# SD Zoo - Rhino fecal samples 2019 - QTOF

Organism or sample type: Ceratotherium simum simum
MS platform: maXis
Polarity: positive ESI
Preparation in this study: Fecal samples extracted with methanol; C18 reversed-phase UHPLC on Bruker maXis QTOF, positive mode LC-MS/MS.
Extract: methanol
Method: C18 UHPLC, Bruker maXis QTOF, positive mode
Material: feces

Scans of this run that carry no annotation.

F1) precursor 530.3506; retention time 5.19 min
ms2 = [(107.0846, 4.2), (123.0434, 7.9), (135.1145, 6.4), (137.0583, 5.4), (161.0959, 4.8), (181.0868, 4.2), (193.0830, 5.4), (273.1166, 4.9), (275.2016, 6.2), (291.1588, 5.4), (355.2010, 4.3), (373.2039, 4.4), (426.3030, 14.1), (427.3065, 5.4), (444.3145, 6.8), (527.3314, 15.1), (528.3322, 8.6), (530.3514, 100.0)]

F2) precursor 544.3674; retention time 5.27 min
ms2 = [(81.0705, 5.1), (107.0867, 3.6), (119.0840, 4.8), (123.0802, 3.9), (133.0999, 3.7), (159.1159, 4.7), (173.1343, 3.5), (175.1487, 3.5), (187.1462, 4.1), (218.1216, 4.5), (255.1713, 3.7), (274.1908, 3.8), (331.0819, 3.9), (444.3152, 5.7), (541.2661, 6.6), (541.3362, 4.1), (542.3511, 6.1), (544.3665, 100.0)]

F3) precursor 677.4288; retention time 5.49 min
ms2 = [(109.0989, 6.2), (177.0879, 6.8), (189.1247, 6.8), (197.0786, 6.9), (263.1962, 8.3), (333.2081, 11.0), (335.2152, 6.3), (349.1975, 5.7), (351.2149, 7.5), (367.1942, 5.6), (383.1854, 7.2), (414.1969, 5.9), (421.3092, 5.7), (657.3906, 5.5), (659.3994, 6.5), (674.3918, 11.2), (675.4046, 34.4), (677.4264, 100.0)]

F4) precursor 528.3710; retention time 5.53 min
ms2 = [(95.0865, 1.5), (123.0419, 1.2), (131.0860, 1.4), (133.1023, 1.5), (159.1179, 1.8), (174.0924, 1.6), (175.0990, 1.6), (177.1136, 1.6), (202.1172, 2.4), (216.1413, 4.0), (244.1696, 2.9), (268.2355, 1.3), (330.2166, 1.4), (511.3461, 1.4), (525.3139, 2.5), (526.2368, 1.2), (526.3265, 1.6), (528.3715, 100.0)]

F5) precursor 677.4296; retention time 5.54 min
ms2 = [(135.1167, 5.8), (191.0939, 5.6), (231.1354, 5.2), (273.1861, 5.1), (291.1966, 10.8), (294.8312, 7.1), (333.2062, 11.6), (349.1740, 5.4), (349.2062, 7.6), (351.1970, 8.4), (367.2132, 6.0), (425.2288, 5.9), (657.3994, 5.4), (659.4036, 8.5), (674.4029, 7.7), (675.4104, 33.5), (675.4777, 9.6), (677.4258, 100.0)]

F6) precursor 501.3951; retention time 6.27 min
ms2 = [(107.0859, 6.4), (119.0857, 7.1), (123.0428, 13.3), (123.0800, 10.1), (133.0992, 10.0), (135.1143, 6.3), (171.1192, 6.0), (181.0856, 14.3), (197.0813, 16.1), (255.1206, 6.2), (295.1470, 8.9), (349.1827, 8.2), (385.2365, 9.1), (498.2928, 7.4), (498.3664, 13.5), (499.2951, 6.9), (499.3414, 20.1), (501.3952, 100.0)]

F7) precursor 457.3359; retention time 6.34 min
ms2 = [(107.0855, 45.1), (119.0856, 39.3), (121.1012, 32.1), (133.1023, 38.6), (135.1175, 33.1), (145.1013, 36.9), (147.1166, 40.0), (161.1339, 40.7), (163.1494, 35.9), (173.1325, 41.1), (175.1490, 67.1), (177.1642, 46.9), (187.1501, 49.6), (189.1657, 56.8), (201.1659, 31.7), (393.3190, 37.4), (439.3253, 59.3), (457.3369, 100.0)]

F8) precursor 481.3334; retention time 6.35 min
ms2 = [(95.0864, 3.0), (109.1021, 2.2), (123.0405, 3.3), (133.1051, 2.2), (135.1177, 2.1), (137.0580, 2.4), (149.0983, 5.3), (159.1188, 3.0), (161.0957, 2.3), (201.1639, 4.3), (202.1665, 2.7), (215.1815, 2.7), (223.0934, 2.2), (237.1091, 2.3), (295.1548, 2.1), (478.2925, 2.0), (479.3157, 20.7), (481.3329, 100.0)]

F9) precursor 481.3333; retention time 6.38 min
ms2 = [(95.0852, 5.6), (107.0861, 8.4), (109.0663, 4.3), (119.0851, 6.4), (133.1052, 6.1), (135.0811, 5.3), (145.1012, 4.6), (167.0930, 4.3), (171.1160, 4.3), (179.0684, 4.5), (189.1673, 5.7), (197.0786, 5.9), (207.1461, 4.6), (237.1103, 5.0), (295.1552, 4.9), (479.2501, 7.1), (479.3171, 26.4), (481.3329, 100.0)]

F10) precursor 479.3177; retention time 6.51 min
ms2 = [(107.0840, 3.2), (109.1025, 2.8), (119.0841, 4.1), (121.1026, 3.4), (133.1010, 3.4), (147.1196, 2.8), (149.1301, 3.0), (159.1190, 2.4), (161.1323, 1.9), (171.1175, 2.9), (185.1315, 2.3), (203.1830, 2.3), (213.1696, 1.8), (308.2968, 3.4), (339.2922, 2.0), (443.3610, 1.7), (477.3126, 1.8), (479.3172, 100.0)]

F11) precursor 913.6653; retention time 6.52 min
ms2 = [(149.1340, 10.7), (177.1647, 45.0), (189.1642, 19.1), (193.1597, 6.6), (203.1439, 9.5), (203.1805, 18.6), (233.1544, 6.6), (245.1559, 12.1), (249.1493, 6.7), (263.1679, 10.8), (357.2442, 6.7), (393.3192, 11.4), (411.3285, 9.4), (421.3132, 23.3), (422.3184, 7.8), (439.3239, 100.0), (440.3280, 27.7), (457.3351, 20.2)]

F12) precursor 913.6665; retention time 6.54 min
ms2 = [(177.1635, 40.3), (178.1672, 7.5), (189.1664, 10.9), (203.1424, 9.5), (203.1818, 10.4), (217.1617, 10.5), (245.1588, 8.9), (249.1485, 8.7), (393.3152, 8.9), (411.3281, 13.2), (421.3145, 28.9), (422.3189, 9.9), (425.3412, 8.7), (439.3239, 100.0), (440.3264, 28.5), (441.3323, 7.7), (457.3349, 20.7), (458.3401, 8.6)]

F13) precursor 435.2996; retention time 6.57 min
ms2 = [(89.0605, 12.6), (101.0958, 9.7), (109.1019, 13.4), (111.0449, 19.8), (119.0844, 10.5), (121.1020, 11.7), (133.1013, 10.2), (145.1014, 9.6), (155.0710, 100.0), (157.0876, 18.0), (159.1166, 10.5), (163.1362, 15.1), (173.0822, 10.7), (175.1500, 9.6), (189.1624, 10.0), (215.1804, 9.7), (317.2003, 10.8), (391.3376, 10.8)]

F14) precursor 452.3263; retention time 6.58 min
ms2 = [(89.0597, 33.8), (105.0707, 20.3), (111.0799, 21.3), (133.1003, 28.3), (135.1162, 19.7), (145.1017, 22.0), (145.1226, 20.6), (149.1335, 20.4), (155.0706, 100.0), (157.0872, 27.6), (161.1330, 34.7), (163.1373, 24.3), (163.1452, 29.9), (175.1477, 19.4), (189.1653, 37.1), (201.1638, 31.7), (203.1800, 39.4), (317.1970, 36.7)]

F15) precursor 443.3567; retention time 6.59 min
ms2 = [(95.0859, 44.4), (107.0859, 48.6), (109.1010, 48.1), (119.0864, 69.9), (121.1015, 53.8), (133.1014, 74.6), (135.1175, 46.6), (147.1180, 72.8), (149.1336, 56.4), (159.1181, 97.1), (161.1333, 100.0), (173.1338, 78.9), (175.1495, 90.5), (177.1650, 62.8), (187.1494, 64.5), (189.1646, 71.3), (367.3033, 45.4), (425.3445, 82.0)]

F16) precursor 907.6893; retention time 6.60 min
ms2 = [(465.3389, 100.0), (466.3421, 34.4), (467.3505, 14.4), (468.3572, 3.1), (483.3533, 2.9), (484.3506, 2.2)]

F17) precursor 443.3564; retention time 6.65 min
ms2 = [(107.0861, 43.7), (119.0857, 56.9), (121.1017, 52.7), (133.1020, 65.3), (145.1020, 46.2), (147.1176, 62.3), (159.1175, 100.0), (161.1328, 63.4), (173.1340, 82.5), (175.1492, 90.0), (177.1652, 82.2), (187.1491, 70.4), (189.1653, 56.9), (199.1498, 47.9), (201.1654, 68.8), (367.3032, 49.8), (425.3453, 71.8), (441.3402, 65.0)]

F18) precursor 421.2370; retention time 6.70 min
ms2 = [(95.0884, 5.4), (107.0879, 5.2), (121.1045, 5.7), (133.1046, 4.7), (135.1156, 5.9), (141.0882, 5.1), (145.1048, 6.5), (146.9824, 30.7), (159.1209, 8.0), (195.1133, 4.6), (199.1500, 5.9), (203.0460, 16.3), (221.0567, 35.3), (222.0606, 5.0), (321.1463, 63.0), (322.1513, 7.6), (419.1874, 8.8), (421.2359, 100.0)]

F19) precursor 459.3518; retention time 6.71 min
ms2 = [(107.0872, 9.5), (121.1015, 11.5), (133.1005, 12.9), (145.1024, 17.0), (149.1327, 14.2), (159.1193, 9.0), (161.1352, 8.1), (163.1495, 8.2), (173.1350, 10.9), (175.1483, 14.0), (177.1643, 25.7), (187.1501, 22.9), (189.1660, 10.0), (201.1669, 17.9), (203.1828, 8.2), (233.1577, 16.1), (247.1728, 17.8), (457.2821, 100.0)]

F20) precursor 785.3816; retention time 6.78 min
ms2 = [(107.0886, 1.7), (161.1326, 1.5), (186.1549, 3.1), (192.1164, 1.9), (195.1030, 1.7), (209.0797, 3.0), (245.1533, 1.8), (293.2133, 1.8), (295.1585, 1.9), (311.1547, 1.5), (327.1464, 1.7), (339.1919, 1.8), (345.2036, 1.8), (357.2472, 2.8), (378.0659, 1.5), (684.4407, 2.0), (783.4811, 3.9), (785.3809, 100.0)]

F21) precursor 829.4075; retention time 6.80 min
ms2 = [(133.0874, 3.5), (137.0558, 2.1), (193.1273, 1.5), (210.0807, 2.0), (211.0956, 2.5), (247.2074, 1.8), (291.2318, 2.0), (327.1703, 2.1), (335.1957, 1.5), (346.2092, 1.5), (371.1708, 1.5), (381.1771, 1.8), (385.1838, 1.7), (483.3414, 2.0), (728.4883, 1.5), (729.4683, 1.5), (826.3923, 1.4), (829.4065, 100.0)]

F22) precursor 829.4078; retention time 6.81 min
ms2 = [(123.0437, 1.7), (133.0856, 2.5), (166.0945, 1.5), (177.1104, 3.0), (215.1823, 1.8), (235.1335, 1.8), (247.1336, 1.5), (247.2097, 2.0), (283.1152, 1.5), (291.2333, 2.7), (295.1544, 1.5), (435.2996, 1.5), (529.3604, 1.4), (709.4631, 1.7), (728.4812, 1.6), (729.4766, 2.6), (813.5302, 1.5), (829.4089, 100.0)]

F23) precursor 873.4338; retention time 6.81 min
ms2 = [(149.0962, 1.5), (175.0973, 1.5), (219.1233, 1.4), (237.1113, 2.7), (251.0936, 1.6), (311.1482, 2.1), (333.2163, 1.4), (421.2369, 1.8), (472.2189, 1.5), (773.4964, 2.1), (870.5547, 1.5), (871.5200, 2.0), (873.4374, 100.0)]

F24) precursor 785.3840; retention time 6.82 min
ms2 = [(133.0865, 4.3), (163.0734, 4.4), (166.0902, 3.6), (195.0998, 4.4), (229.1071, 3.5), (291.2352, 3.3), (311.1528, 5.4), (355.1714, 4.3), (482.3086, 3.2), (685.4492, 4.7), (749.4607, 3.9), (749.9647, 7.3), (782.5157, 4.3), (783.4963, 6.3), (785.3796, 100.0)]

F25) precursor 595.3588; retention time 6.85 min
ms2 = [(89.0596, 16.1), (123.0810, 4.6), (133.0866, 7.5), (144.0747, 6.1), (165.0922, 4.7), (166.0932, 5.2), (168.0672, 5.8), (177.1144, 6.9), (247.2045, 7.1), (291.2361, 5.3), (319.2271, 4.5), (451.2354, 9.3), (549.3179, 4.2), (551.3248, 6.7), (566.0008, 11.6), (566.3382, 7.8), (593.3456, 14.8), (595.3558, 100.0)]

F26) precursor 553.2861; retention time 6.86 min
ms2 = [(133.0852, 2.0), (423.2585, 1.8), (453.2673, 1.8), (465.2385, 1.7), (495.2783, 3.0), (507.3055, 1.7), (522.2665, 3.2), (523.2759, 19.6), (524.2171, 1.8), (524.2772, 8.2), (525.2878, 5.6), (531.3062, 2.5), (535.2782, 1.7), (549.3159, 2.8), (551.2696, 16.8), (551.3243, 9.7), (551.6611, 9.1), (553.2858, 100.0)]

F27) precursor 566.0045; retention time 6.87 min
ms2 = [(89.0606, 15.1), (121.0631, 13.0), (133.0865, 21.1), (144.0786, 8.4), (149.0972, 7.1), (166.0912, 8.3), (177.1125, 11.6), (407.2059, 14.3), (451.2389, 12.4), (495.2564, 9.2), (525.2948, 7.0), (529.3267, 8.4), (536.6492, 12.5), (536.9857, 12.3), (563.3644, 7.5), (563.9923, 22.7), (564.3268, 6.9), (566.0010, 100.0)]

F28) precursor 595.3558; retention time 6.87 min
ms2 = [(87.0432, 6.6), (89.0592, 7.6), (121.0658, 5.1), (133.0849, 10.3), (165.0909, 5.7), (166.0924, 5.3), (168.0634, 5.3), (177.1121, 5.4), (179.0762, 5.3), (247.2105, 6.9), (319.2261, 5.0), (451.2320, 7.6), (495.2653, 5.3), (551.3309, 7.3), (565.9998, 7.9), (566.3322, 5.4), (593.3495, 10.2), (595.3579, 100.0)]

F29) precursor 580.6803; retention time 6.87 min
ms2 = [(89.0610, 9.7), (121.0663, 11.9), (131.0862, 7.5), (133.0867, 16.1), (135.1144, 6.1), (144.0767, 12.2), (155.0979, 7.6), (177.1140, 11.7), (407.2066, 8.9), (451.2355, 11.3), (495.2639, 8.2), (529.3134, 11.2), (529.8207, 10.1), (539.2770, 7.0), (551.3251, 15.7), (578.6638, 9.4), (579.0067, 8.0), (580.6763, 100.0)]

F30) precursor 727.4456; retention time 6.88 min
ms2 = [(89.0591, 3.1), (121.0651, 1.7), (123.0412, 1.2), (131.0730, 1.4), (133.0867, 8.9), (166.0902, 1.6), (177.1149, 3.1), (188.1016, 1.2), (247.2088, 4.1), (291.2357, 4.0), (451.2380, 1.7), (495.2600, 1.4), (683.4149, 7.2), (683.9158, 6.4), (684.4176, 1.8), (724.4415, 1.7), (725.4564, 1.9), (727.4427, 100.0)]

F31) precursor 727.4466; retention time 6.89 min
ms2 = [(89.0598, 4.2), (102.0674, 1.2), (121.0654, 1.4), (133.0861, 5.1), (144.0777, 1.5), (147.0827, 1.2), (166.0919, 1.7), (177.1134, 3.5), (188.1045, 1.1), (247.2079, 3.0), (291.2346, 3.1), (451.2360, 1.7), (495.2633, 1.6), (683.4214, 5.1), (683.9200, 3.8), (724.4263, 1.6), (725.4464, 1.4), (727.4438, 100.0)]

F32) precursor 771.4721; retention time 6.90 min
ms2 = [(89.0592, 3.2), (121.0652, 4.0), (133.0860, 4.9), (144.0797, 3.1), (165.0924, 1.7), (177.1134, 4.8), (247.2074, 3.0), (291.2355, 2.1), (319.2313, 4.6), (407.2119, 2.0), (451.2351, 2.4), (495.2608, 1.6), (705.4439, 1.9), (727.4357, 3.2), (727.9501, 4.8), (768.9896, 2.3), (769.4904, 1.8), (771.4723, 100.0)]

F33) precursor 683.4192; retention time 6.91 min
ms2 = [(89.0591, 2.6), (102.0665, 1.1), (121.0660, 2.5), (133.0867, 4.8), (165.0921, 1.0), (177.1127, 3.7), (247.2079, 3.4), (291.2362, 1.4), (407.2049, 1.2), (451.2340, 1.5), (495.2594, 1.1), (639.3869, 1.5), (639.8932, 1.1), (640.3696, 1.1), (680.4067, 1.4), (680.9047, 1.0), (681.4503, 1.1), (683.4163, 100.0)]

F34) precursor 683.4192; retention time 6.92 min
ms2 = [(87.0453, 1.0), (89.0598, 2.6), (121.0615, 1.3), (124.0813, 1.4), (133.0862, 3.1), (144.0787, 1.2), (149.0964, 1.2), (177.1138, 1.5), (247.2083, 3.4), (291.2393, 1.4), (451.2360, 1.3), (495.2641, 1.3), (639.3907, 1.7), (639.8937, 1.5), (640.3829, 1.1), (680.4142, 1.0), (681.4182, 1.2), (683.4173, 100.0)]

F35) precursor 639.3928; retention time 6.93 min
ms2 = [(89.0593, 3.9), (121.0632, 1.5), (124.0811, 1.7), (133.0870, 4.5), (165.0901, 1.6), (177.1155, 1.6), (180.0665, 1.2), (226.0735, 5.8), (247.2061, 2.9), (291.2389, 2.0), (451.2375, 1.1), (495.2610, 1.2), (595.3706, 1.1), (636.3815, 2.9), (636.4323, 1.1), (637.3910, 1.1), (637.4502, 2.2), (639.3906, 100.0)]

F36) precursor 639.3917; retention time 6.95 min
ms2 = [(89.0591, 3.5), (121.0674, 1.9), (133.0868, 2.8), (177.1131, 3.9), (180.0670, 1.7), (226.0729, 3.6), (247.2086, 3.3), (291.2337, 3.0), (323.2518, 1.7), (339.2248, 3.7), (341.2081, 2.8), (357.2285, 3.4), (451.2347, 2.1), (619.4439, 1.7), (636.3884, 4.0), (637.3959, 3.2), (637.4523, 4.3), (639.3916, 100.0)]

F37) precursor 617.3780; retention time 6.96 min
ms2 = [(89.0616, 4.2), (133.0872, 2.9), (177.1139, 3.7), (197.0798, 2.6), (247.2047, 3.7), (291.2338, 3.2), (319.2280, 7.4), (351.9659, 2.7), (393.9793, 5.0), (413.9832, 3.9), (415.9764, 3.7), (455.9940, 7.7), (475.9999, 9.8), (477.9961, 13.6), (540.0134, 27.4), (558.0246, 9.1), (615.3789, 2.9), (617.3760, 100.0)]

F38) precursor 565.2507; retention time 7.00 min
ms2 = [(223.0958, 0.6), (267.1266, 1.5), (477.2058, 0.9), (492.2163, 0.7), (493.2640, 1.0), (494.2564, 0.9), (505.2260, 0.8), (506.2372, 3.9), (507.2435, 0.6), (521.2623, 1.7), (522.2292, 1.0), (536.2069, 0.6), (537.2574, 2.8), (538.2546, 1.2), (539.2733, 0.6), (550.2325, 1.3), (563.3755, 1.0), (565.2510, 100.0)]

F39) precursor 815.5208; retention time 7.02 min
ms2 = [(119.0892, 0.8), (166.0945, 0.8), (196.0719, 1.1), (345.2452, 1.2), (357.1856, 1.0), (357.2360, 0.8), (383.2090, 0.8), (385.1888, 0.7), (397.1899, 0.7), (683.4525, 0.8), (771.4591, 1.0), (812.5782, 0.8), (813.4772, 0.8), (815.5212, 100.0)]

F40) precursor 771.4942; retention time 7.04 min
ms2 = [(121.0672, 0.8), (125.0959, 0.8), (197.0795, 0.9), (209.0807, 1.4), (237.1107, 1.0), (255.1284, 1.0), (292.2310, 0.8), (295.1534, 0.9), (329.1619, 0.8), (330.1629, 0.9), (375.2507, 1.2), (443.2350, 1.1), (705.4254, 0.8), (727.4324, 0.9), (768.4665, 1.0), (769.4714, 0.9), (769.5458, 0.8), (771.4947, 100.0)]

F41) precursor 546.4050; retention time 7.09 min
ms2 = [(89.0599, 31.1), (121.0652, 43.4), (133.0875, 82.6), (149.0982, 31.4), (163.1102, 32.1), (165.0904, 49.8), (177.1165, 20.5), (209.0779, 16.6), (209.1173, 28.0), (247.2084, 100.0), (248.2121, 33.3), (267.1222, 19.5), (291.2360, 89.4), (403.2448, 17.2), (404.2369, 17.6), (522.2387, 25.3), (529.3745, 21.5), (543.3725, 18.4)]

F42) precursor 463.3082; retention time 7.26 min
ms2 = [(123.0416, 4.1), (127.0391, 3.4), (149.1340, 3.8), (203.1423, 3.8), (337.1705, 3.0), (445.3840, 3.5), (461.3224, 3.5), (463.3108, 100.0)]

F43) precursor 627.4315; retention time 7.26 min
ms2 = [(123.0444, 9.3), (181.0836, 5.8), (323.1499, 6.7), (333.2079, 4.4), (349.2015, 8.2), (351.2180, 100.0), (352.2199, 25.3), (519.2485, 4.4), (547.2395, 14.0), (548.2441, 5.3), (597.2816, 4.4), (607.2580, 11.7), (608.2753, 5.0), (624.0401, 24.4), (625.0400, 6.3), (625.2716, 22.7), (625.4125, 11.7), (627.4312, 82.8)]

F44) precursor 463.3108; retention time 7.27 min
ms2 = [(109.1001, 3.2), (131.0861, 4.0), (135.0790, 5.5), (137.0590, 3.4), (145.1038, 5.1), (147.1151, 3.6), (203.1800, 4.7), (211.1487, 4.3), (337.1617, 3.5), (343.2270, 3.8), (344.2233, 3.7), (403.2949, 3.3), (461.3353, 9.3), (463.3147, 100.0)]

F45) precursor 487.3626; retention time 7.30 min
ms2 = [(123.0407, 5.8), (123.0798, 2.3), (135.1136, 2.9), (195.0974, 2.8), (197.0821, 3.2), (204.1407, 2.5), (209.0766, 3.5), (209.1146, 2.3), (267.1226, 2.4), (467.3308, 3.0), (485.3206, 3.7), (485.3672, 3.0), (487.3666, 100.0)]

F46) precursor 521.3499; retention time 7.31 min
ms2 = [(107.0851, 3.4), (223.0923, 4.6), (237.1121, 4.4), (237.1485, 3.6), (289.0648, 3.9), (343.2271, 4.7), (463.3234, 10.5), (479.3156, 4.3), (481.3681, 6.9), (518.3776, 5.4), (519.2761, 3.7), (519.3240, 5.4), (519.3834, 4.7), (521.3506, 100.0)]

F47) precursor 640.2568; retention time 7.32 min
ms2 = [(209.0822, 22.7), (343.2233, 25.4), (465.1979, 28.8), (480.2202, 28.8), (517.2262, 45.9), (535.2416, 55.1), (536.2469, 22.3), (551.2416, 28.1), (552.2455, 100.0), (553.2455, 34.8), (561.2218, 29.8), (562.2264, 21.3), (579.2314, 51.1), (580.2390, 41.9), (621.2503, 29.6), (623.2493, 21.0), (637.4462, 26.8), (640.2573, 70.7)]

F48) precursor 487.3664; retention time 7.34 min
ms2 = [(81.0698, 4.3), (109.1001, 4.6), (135.1178, 8.7), (137.0583, 3.8), (149.1330, 3.2), (197.0788, 4.7), (209.0775, 5.0), (255.1178, 3.4), (485.2682, 2.6), (485.3497, 4.7), (487.3654, 100.0)]

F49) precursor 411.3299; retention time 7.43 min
ms2 = [(107.0862, 3.4), (109.1003, 5.4), (121.1016, 3.7), (133.1017, 3.3), (147.1168, 5.2), (161.1345, 4.4), (175.1132, 3.0), (175.1493, 5.5), (189.1271, 3.1), (189.1652, 5.5), (201.1635, 3.0), (203.1454, 15.0), (203.1819, 5.3), (215.1802, 3.5), (217.1598, 17.4), (218.1625, 3.4), (368.2765, 3.0), (411.3297, 100.0)]

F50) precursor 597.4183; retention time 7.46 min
ms2 = [(99.0418, 100.0), (123.0428, 10.6), (126.0561, 9.2), (144.0655, 9.4), (186.0763, 16.7), (193.0875, 7.5), (237.1094, 8.6), (295.1553, 7.3), (499.1856, 8.6), (570.1692, 8.8), (571.2072, 26.2), (572.2151, 10.8), (573.2104, 15.4), (594.3825, 8.6), (594.4334, 8.8), (595.3109, 9.3), (595.4424, 7.6), (597.4197, 78.8)]

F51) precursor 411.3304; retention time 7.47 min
ms2 = [(95.0855, 7.9), (109.1018, 10.8), (121.1016, 8.3), (123.1186, 4.5), (133.1007, 6.5), (135.1167, 6.0), (147.1188, 7.1), (161.1336, 8.2), (173.1366, 5.3), (175.1148, 5.4), (175.1481, 12.4), (189.1304, 7.3), (189.1639, 11.2), (203.1440, 14.1), (203.1814, 6.0), (204.1480, 4.6), (217.1622, 13.9), (411.3294, 100.0)]

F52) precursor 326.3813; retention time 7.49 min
ms2 = [(71.0870, 0.7), (109.1016, 1.1), (179.0669, 0.8), (181.0824, 0.8), (184.2085, 4.6), (186.1864, 0.7), (186.2226, 27.8), (187.2260, 5.6), (326.3815, 100.0)]

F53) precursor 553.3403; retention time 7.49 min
ms2 = [(89.0598, 2.6), (123.0835, 2.8), (133.0866, 2.5), (165.0517, 2.3), (177.1125, 3.3), (211.0965, 1.9), (237.1099, 3.0), (307.1533, 1.9), (321.1708, 1.8), (371.2210, 1.9), (381.2777, 1.9), (441.2145, 6.1), (442.2166, 2.1), (523.2724, 2.8), (550.6492, 2.1), (551.2695, 36.1), (551.3791, 6.1), (553.3411, 100.0)]

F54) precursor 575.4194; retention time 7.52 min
ms2 = [(107.0455, 2.5), (121.1001, 2.5), (123.0417, 4.2), (123.0812, 3.0), (137.0572, 4.2), (197.0771, 5.5), (237.1093, 5.1), (271.1163, 2.3), (295.1168, 2.5), (573.2939, 3.1), (573.3771, 2.6), (575.4197, 100.0)]

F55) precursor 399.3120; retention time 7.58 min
ms2 = [(113.0987, 4.8), (123.0412, 5.5), (161.0956, 3.7), (161.1350, 4.2), (163.1120, 3.7), (181.0856, 7.2), (209.0797, 10.8), (237.1086, 6.7), (239.0911, 5.2), (399.3133, 100.0)]

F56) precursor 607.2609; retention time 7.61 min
ms2 = [(123.0459, 4.9), (237.1252, 3.7), (295.1168, 6.2), (305.1434, 4.6), (315.1974, 6.0), (323.1524, 4.2), (519.2473, 18.3), (547.2361, 21.5), (548.2372, 7.3), (549.2631, 12.1), (550.2551, 5.7), (579.2635, 24.0), (580.2724, 8.0), (581.2829, 6.5), (605.2971, 4.9), (605.3786, 6.0), (605.4498, 4.6), (607.2607, 100.0)]

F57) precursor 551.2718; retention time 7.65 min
ms2 = [(422.2531, 2.5), (454.2396, 2.3), (463.2567, 2.4), (478.2422, 16.5), (479.2430, 7.0), (481.2672, 2.9), (492.2527, 2.3), (509.2598, 6.2), (510.2630, 2.2), (522.2316, 2.0), (523.2784, 3.9), (525.2587, 7.4), (526.2604, 2.3), (533.2644, 4.3), (535.2405, 1.7), (536.2502, 2.4), (549.3494, 2.7), (551.2712, 100.0)]

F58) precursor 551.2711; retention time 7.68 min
ms2 = [(422.2518, 2.2), (450.2505, 1.1), (454.2428, 2.2), (463.2512, 1.4), (478.2414, 22.6), (479.2462, 7.2), (480.2492, 1.7), (491.2496, 1.3), (492.2552, 1.5), (495.2832, 1.2), (505.2680, 1.3), (522.2322, 1.3), (523.2756, 5.3), (524.2794, 2.1), (533.2607, 2.7), (534.2625, 1.4), (536.2507, 1.3), (551.2714, 100.0)]

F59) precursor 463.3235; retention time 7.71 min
ms2 = [(109.0991, 3.8), (119.0872, 4.2), (123.0461, 3.4), (137.0575, 3.3), (153.0939, 3.3), (193.0862, 3.6), (201.1603, 4.1), (209.0781, 5.6), (221.0747, 3.0), (223.0644, 10.3), (225.0448, 9.8), (293.1418, 3.2), (295.1571, 3.1), (297.0826, 3.3), (299.0600, 12.2), (300.0632, 5.2), (301.0767, 4.1), (463.3217, 100.0)]

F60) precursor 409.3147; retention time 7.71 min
ms2 = [(107.0890, 4.1), (109.1021, 6.2), (121.1040, 5.6), (123.1157, 4.5), (137.1391, 3.4), (138.0645, 5.0), (147.1167, 5.3), (149.1330, 5.3), (161.1340, 7.6), (175.1490, 4.9), (189.1650, 6.5), (201.1660, 5.3), (203.1453, 13.7), (203.1826, 5.0), (217.1601, 6.3), (243.1781, 4.2), (349.1619, 5.2), (409.3145, 100.0)]

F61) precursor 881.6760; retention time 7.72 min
ms2 = [(149.1336, 8.0), (177.1660, 17.2), (187.1486, 8.4), (189.1647, 24.3), (191.1445, 15.8), (191.1803, 10.3), (203.1810, 23.8), (207.1754, 7.8), (247.1687, 8.4), (377.3238, 9.7), (383.2980, 10.7), (395.3344, 100.0), (396.3379, 29.9), (397.3475, 23.8), (423.3301, 28.0), (424.3342, 8.3), (441.3407, 34.4), (442.3435, 10.9)]

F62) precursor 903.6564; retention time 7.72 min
ms2 = [(419.3358, 4.0), (437.3459, 4.0), (463.3229, 100.0), (464.3248, 27.7), (465.3313, 6.0), (481.3344, 17.9), (482.3380, 5.4)]

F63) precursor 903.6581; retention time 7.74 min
ms2 = [(419.3325, 6.0), (420.3398, 2.6), (437.3436, 4.2), (438.3466, 2.1), (463.3231, 100.0), (464.3254, 33.2), (465.3335, 10.1), (481.3354, 15.6), (482.3364, 5.9)]

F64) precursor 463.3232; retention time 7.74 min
ms2 = [(93.0704, 6.1), (123.0418, 8.7), (149.1333, 7.0), (153.0922, 10.2), (181.0822, 7.1), (189.0486, 6.1), (223.0701, 7.5), (225.0455, 12.5), (226.0446, 4.8), (235.1343, 5.2), (237.1131, 5.6), (299.0686, 11.5), (300.0677, 4.9), (351.1798, 5.0), (425.3313, 5.2), (461.3293, 7.2), (461.3621, 6.3), (463.3230, 100.0)]

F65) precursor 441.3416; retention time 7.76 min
ms2 = [(95.0856, 35.5), (107.0856, 23.5), (119.0865, 28.1), (121.1030, 23.9), (133.1012, 49.1), (135.1175, 22.4), (145.1011, 26.2), (147.1174, 39.3), (149.1335, 52.6), (161.1332, 29.9), (163.1491, 21.7), (175.1492, 31.4), (177.1641, 21.4), (187.1492, 39.6), (189.1649, 100.0), (201.1645, 45.7), (203.1822, 48.6), (215.1822, 23.3)]

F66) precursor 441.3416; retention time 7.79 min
ms2 = [(107.0853, 26.3), (109.1018, 24.0), (119.0853, 25.6), (121.1005, 31.8), (123.1188, 30.2), (133.1024, 34.8), (135.1192, 28.9), (145.1024, 26.9), (147.1184, 44.2), (149.1337, 52.5), (161.1339, 29.9), (187.1489, 41.0), (189.1652, 100.0), (191.1807, 32.2), (201.1669, 32.4), (203.1805, 74.3), (237.1117, 23.0), (303.2008, 26.7)]

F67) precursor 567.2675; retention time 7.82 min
ms2 = [(450.2406, 2.4), (477.2677, 4.9), (480.2539, 2.1), (495.2802, 11.1), (496.2831, 5.4), (521.2648, 2.1), (523.2762, 27.0), (524.2775, 9.6), (525.2554, 1.6), (526.2632, 2.3), (538.2663, 6.0), (539.2732, 18.8), (540.2750, 7.6), (541.2775, 1.5), (549.2587, 7.2), (550.2608, 1.9), (565.2558, 1.8), (567.2657, 100.0)]

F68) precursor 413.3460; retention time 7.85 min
ms2 = [(107.0856, 41.7), (109.1017, 50.2), (121.1011, 51.2), (145.1018, 33.1), (149.1328, 45.7), (161.1336, 36.2), (175.1501, 37.5), (177.1645, 42.0), (187.1485, 100.0), (189.1652, 35.3), (201.1648, 40.1), (203.1815, 59.8), (227.1801, 41.7), (229.1958, 37.5), (245.1923, 69.5), (257.1944, 56.7), (377.3255, 36.5), (395.3349, 53.6)]

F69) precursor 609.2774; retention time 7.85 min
ms2 = [(478.2391, 5.9), (503.2438, 6.2), (505.2626, 5.9), (531.2506, 6.8), (533.2611, 11.9), (549.2582, 15.6), (550.2620, 14.3), (551.2686, 11.6), (552.2796, 12.4), (559.2388, 8.5), (560.2461, 5.1), (561.2552, 12.1), (579.2623, 5.2), (591.2675, 14.1), (592.2699, 7.2), (593.2864, 20.0), (594.2874, 6.8), (609.2769, 100.0)]

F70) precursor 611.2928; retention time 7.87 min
ms2 = [(477.2311, 5.5), (505.2626, 5.6), (523.2849, 4.3), (531.2483, 5.6), (533.2591, 11.0), (549.2553, 18.1), (550.2611, 16.2), (551.2689, 12.6), (552.2776, 12.0), (559.2360, 5.9), (561.2549, 9.5), (562.2566, 4.8), (579.2628, 4.6), (591.2673, 10.1), (593.2812, 18.5), (594.2859, 7.0), (609.2772, 56.5), (611.2919, 100.0)]

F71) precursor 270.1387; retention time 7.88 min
ms2 = [(189.0913, 11.4), (190.1030, 10.2), (195.0939, 13.8), (196.1003, 43.1), (202.0999, 11.1), (203.1090, 27.1), (204.1151, 10.6), (210.1160, 32.6), (216.0986, 11.5), (218.0952, 10.0), (218.1337, 18.8), (225.1055, 21.0), (226.1133, 13.6), (230.0961, 25.5), (231.1222, 21.0), (237.1021, 12.1), (240.1271, 100.0), (252.1281, 27.1)]

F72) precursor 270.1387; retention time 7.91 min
ms2 = [(188.0852, 16.5), (189.0935, 15.0), (190.1013, 24.3), (195.0953, 19.1), (196.1014, 54.7), (202.1032, 14.9), (203.1085, 49.2), (204.1176, 12.3), (210.1165, 19.7), (216.0972, 14.6), (217.1205, 16.9), (218.0966, 30.4), (218.1322, 31.2), (225.1027, 18.2), (230.0954, 18.8), (231.1221, 28.2), (240.1268, 100.0), (261.1371, 12.1)]

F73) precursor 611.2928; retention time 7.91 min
ms2 = [(323.1510, 6.6), (477.2385, 7.5), (531.2501, 8.7), (533.2625, 14.5), (549.2534, 24.4), (550.2665, 21.2), (551.2613, 11.3), (552.2861, 9.5), (559.2433, 9.0), (561.2523, 10.9), (563.2587, 8.2), (579.2625, 6.9), (591.2629, 10.7), (593.2761, 18.0), (594.2967, 12.0), (609.2783, 72.2), (609.4141, 11.2), (611.2939, 100.0)]

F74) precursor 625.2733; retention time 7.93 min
ms2 = [(393.9734, 4.7), (415.9780, 3.0), (455.9943, 3.5), (466.2445, 2.9), (475.9960, 3.5), (477.9968, 6.7), (495.2787, 2.9), (538.2642, 9.6), (539.2671, 4.2), (540.0132, 14.3), (540.2771, 8.0), (558.0208, 6.1), (565.2504, 8.2), (566.2595, 4.7), (567.2667, 5.4), (622.0345, 100.0), (623.0366, 23.5), (625.2715, 15.6)]
